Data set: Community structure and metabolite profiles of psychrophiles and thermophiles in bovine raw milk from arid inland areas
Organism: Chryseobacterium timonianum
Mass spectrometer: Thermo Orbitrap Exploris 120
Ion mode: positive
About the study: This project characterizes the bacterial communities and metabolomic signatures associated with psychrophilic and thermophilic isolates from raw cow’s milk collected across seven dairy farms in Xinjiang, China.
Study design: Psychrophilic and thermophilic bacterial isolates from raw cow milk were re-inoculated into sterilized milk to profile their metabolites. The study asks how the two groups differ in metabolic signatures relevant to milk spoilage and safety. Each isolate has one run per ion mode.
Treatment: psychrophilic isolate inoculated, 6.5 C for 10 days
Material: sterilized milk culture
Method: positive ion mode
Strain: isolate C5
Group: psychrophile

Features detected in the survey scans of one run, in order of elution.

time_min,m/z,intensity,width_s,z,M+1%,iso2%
0.66,387.899,5.2e4,1,-,-,-
0.67,185.024,4.4e5,3,-,-,-
0.67,110.542,4.3e5,4,-,-,-
0.67,230.891,2.9e5,4,-,-,-
0.67,147.990,2.8e5,3,-,-,-
0.67,184.029,2.4e5,3,-,-,-
0.67,171.006,2.4e5,3,-,-,-
0.67,259.937,2.3e5,3,-,-,-
0.67,116.002,1.9e5,3,-,-,-
0.67,126.984,1.6e5,3,-,-,-
0.67,143.002,1.5e5,3,-,-,-
0.67,329.886,1.3e5,2,-,-,-
0.67,124.500,1.3e5,2,-,-,-
0.67,349.857,1.2e5,3,-,-,-
0.67,147.031,1.1e5,3,-,-,-
0.67,380.898,1.1e5,2,-,-,-
0.67,296.972,1.1e5,2,-,-,-
0.67,275.912,1.1e5,2,-,-,-
0.67,417.832,1.0e5,3,-,-,-
0.67,250.902,9.3e4,3,-,-,-
0.67,378.860,9.1e4,3,-,-,-
0.67,149.953,8.8e4,4,-,-,-
0.67,220.982,8.2e4,3,-,-,-
0.67,348.942,8.1e4,2,-,-,-
0.67,182.903,7.8e4,2,-,-,-
0.67,263.909,7.6e4,3,-,-,-
0.67,218.911,7.3e4,2,-,-,-
0.67,404.874,7.2e4,2,-,-,-
0.67,588.815,7.1e4,1,-,-,-
0.67,401.876,6.7e4,4,-,-,-
0.67,256.931,6.3e4,3,-,-,-
0.67,102.536,3.2e5,4,-,-,-
0.67,219.898,2.7e5,4,-,-,-
0.67,199.928,2.5e5,3,-,-,-
0.67,293.899,2.3e5,4,-,-,-
0.67,142.978,1.9e5,3,-,-,-
0.67,123.484,1.1e5,3,-,-,-
0.67,236.922,1.1e5,2,-,-,-
0.67,279.925,1.0e5,4,-,-,-
0.67,146.500,1.0e5,2,-,-,-
0.67,195.969,9.1e4,4,-,-,-
0.67,136.509,9.0e4,3,-,-,-
0.67,171.933,8.5e4,3,-,-,-
0.67,461.803,8.3e4,3,-,-,-
0.67,139.510,8.2e4,3,-,-,-
0.67,372.872,8.2e4,3,-,-,-
0.67,327.886,7.8e4,2,-,-,-
0.67,286.925,7.6e4,3,-,-,-
0.67,102.533,6.6e4,4,-,-,-
0.67,387.936,6.6e4,3,-,-,-
0.67,403.911,6.0e4,3,-,-,-
0.67,360.850,5.9e4,3,-,-,-
0.67,371.843,5.9e4,2,-,-,-
0.67,256.909,5.8e4,5,-,-,-
0.67,118.498,5.2e4,2,-,-,-
0.68,134.992,3.8e5,3,-,-,-
0.68,266.939,3.7e5,4,-,-,-
0.68,316.915,2.6e5,4,-,-,-
0.68,474.834,1.8e5,2,-,-,-
0.68,195.927,1.2e5,4,-,-,-
0.68,198.929,1.2e5,3,-,-,-
0.68,231.972,9.8e4,4,-,-,-
0.68,266.912,9.6e4,4,-,-,-
0.68,240.954,9.5e4,4,-,-,-
0.68,116.491,7.1e4,3,-,-,-
0.68,114.967,6.9e4,3,-,-,-
0.68,151.983,6.9e4,3,-,-,-
0.68,186.951,5.9e4,3,-,-,-
0.68,202.896,5.9e4,4,-,-,-
0.68,142.034,5.6e4,3,-,-,-
0.68,208.956,5.3e4,3,-,-,-
0.68,111.039,1.6e5,2,-,-,-
0.68,118.491,1.1e5,4,-,-,-
0.68,347.819,9.7e4,4,-,-,-
0.68,118.984,9.2e4,2,-,-,-
0.68,168.010,7.9e4,3,-,-,-
0.68,259.895,7.5e4,3,-,-,-
0.68,201.929,7.4e4,3,-,-,-
0.68,202.181,6.4e4,6,-,-,-
0.68,177.958,5.9e4,5,-,-,-
0.68,116.992,5.1e4,3,-,-,-
0.68,100.033,5.0e4,3,-,-,-
0.69,197.927,2.4e5,3,-,-,-
0.69,392.816,1.2e5,4,-,-,-
0.69,196.928,1.1e5,3,-,-,-
0.69,117.491,9.9e4,3,-,-,-
0.69,169.932,7.3e4,3,-,-,-
0.69,100.513,6.9e4,1,-,-,-
0.69,183.989,6.4e4,2,-,-,-
0.69,190.980,6.1e4,5,-,-,-
0.69,220.907,5.9e4,4,-,-,-
0.69,151.950,4.9e4,3,-,-,-
0.69,244.923,9.0e4,4,-,-,-
0.69,125.965,5.2e4,2,-,-,-
0.69,354.933,5.0e4,7,-,-,-
0.71,201.973,4.8e4,6,-,-,-
0.71,412.864,8.0e4,1,-,-,-
0.71,480.851,6.4e4,1,-,-,-
0.71,300.917,6.2e4,2,-,-,-
0.71,464.874,5.5e4,1,-,-,-
0.72,350.894,4.0e5,2,-,-,-
0.72,282.906,4.0e5,2,-,-,-
0.72,334.916,1.8e5,2,-,-,-
0.72,402.904,1.7e5,1,-,-,-
0.72,266.928,1.5e5,2,-,-,-
0.72,470.891,1.3e5,1,-,-,-
0.72,193.974,8.5e4,2,-,-,-
0.72,606.867,7.6e4,1,-,-,-
0.72,284.939,7.1e4,2,-,-,-
0.72,193.132,6.5e4,4,-,-,-
0.72,146.166,6.3e4,9,-,-,-
0.72,548.839,6.1e4,1,-,-,-
0.72,616.827,5.8e4,1,-,-,-
0.72,287.888,5.5e4,6,-,-,-
0.72,383.869,5.5e4,3,-,-,-
0.72,261.132,5.3e4,5,-,-,-
0.72,428.837,5.1e4,2,-,-,-
0.72,535.809,4.9e4,2,-,-,-
0.72,300.879,4.8e4,3,-,-,-
0.72,418.881,3.6e5,2,-,-,-
0.72,185.115,2.6e5,4,-,-,-
0.72,486.869,2.5e5,2,-,-,-
0.72,408.921,2.2e5,2,-,-,-
0.72,554.856,2.1e5,2,-,-,-
0.72,340.933,2.0e5,2,1,16,-
0.72,225.132,1.9e5,3,-,-,-
0.72,298.878,1.8e5,3,-,-,-
0.72,622.844,1.6e5,2,-,-,-
0.72,476.909,1.6e5,2,1,17,-
0.72,434.854,1.5e5,2,-,-,-
0.72,204.958,1.4e5,2,-,-,-
0.72,170.958,1.3e5,3,-,-,-
0.72,246.111,1.3e5,2,-,-,-
0.72,758.819,1.3e5,2,-,-,-
0.72,690.831,1.2e5,2,-,-,-
0.72,502.841,1.2e5,2,-,-,-
0.72,541.826,1.1e5,2,-,-,-
0.72,173.079,1.0e5,5,-,-,-
0.72,538.879,1.0e5,1,-,-,-
0.72,423.861,9.8e4,2,-,-,-
0.72,612.884,9.5e4,2,-,-,-
0.72,826.807,8.0e4,2,-,-,-
0.72,308.890,7.9e4,3,-,-,-
0.72,894.795,7.4e4,2,-,-,-
0.72,273.946,6.9e4,1,-,-,-
0.72,292.915,5.8e4,2,-,-,-
0.72,343.878,5.7e4,3,-,-,-
0.72,674.854,5.6e4,1,-,-,-
0.72,382.836,5.5e4,2,-,-,-
0.72,586.800,5.5e4,1,-,-,-
0.72,368.867,5.3e4,2,-,-,-
0.72,290.928,5.2e4,2,-,-,-
0.72,307.893,4.9e4,2,-,-,-
0.72,314.098,4.8e4,2,-,-,-
0.73,770.853,4.4e5,1,1,11,-
0.73,294.940,4.2e5,2,-,-,-
0.73,696.848,3.7e5,2,-,-,-
0.73,372.883,3.1e5,2,-,-,-
0.73,838.841,3.0e5,1,1,18,-
0.73,281.905,2.8e5,2,-,-,-
0.73,349.893,2.4e5,2,-,-,-
0.73,764.836,2.4e5,2,-,-,-
0.73,832.823,2.2e5,1,-,-,-
0.73,906.829,1.9e5,1,-,-,-
0.73,366.866,1.7e5,3,-,-,-
0.73,900.811,1.7e5,1,-,-,-
0.73,411.867,1.6e5,2,-,-,-
0.73,417.881,1.5e5,2,-,-,-
0.73,162.907,1.4e5,3,-,-,-
0.73,315.881,1.4e5,3,-,-,-
0.73,361.891,1.4e5,2,-,-,-
0.73,236.908,1.4e5,3,-,-,-
0.73,473.838,1.3e5,2,-,-,-
0.73,544.896,1.3e5,2,-,-,-
0.73,968.800,1.3e5,1,-,-,-
0.73,442.871,9.9e4,2,-,-,-
0.73,359.242,9.8e4,4,-,-,-
0.73,355.874,9.8e4,3,-,-,-
0.73,456.842,9.5e4,2,-,-,-
0.73,748.859,8.9e4,1,-,-,-
0.73,680.871,8.9e4,2,-,-,-
0.73,312.083,8.7e4,3,-,-,-
0.73,570.829,8.3e4,2,-,-,-
0.73,615.830,8.1e4,2,-,-,-
0.73,217.105,7.8e4,5,-,-,-
0.73,609.813,7.3e4,2,-,-,-
0.73,374.884,6.9e4,2,-,-,-
0.73,677.802,6.5e4,1,-,-,-
0.73,689.831,6.3e4,1,-,-,-
0.73,393.299,6.2e4,6,-,-,-
0.73,699.857,5.6e4,1,-,-,-
0.73,312.903,5.5e4,2,-,-,-
0.73,436.854,5.4e4,2,-,-,-
0.73,816.847,5.1e4,1,-,-,-
0.73,736.858,5.1e4,1,-,-,-
0.73,440.871,3.4e5,2,-,-,-
0.73,446.889,2.7e5,2,-,-,-
0.73,225.916,2.6e5,2,-,-,-
0.73,508.858,2.6e5,2,-,-,-
0.73,378.902,2.4e5,2,-,-,-
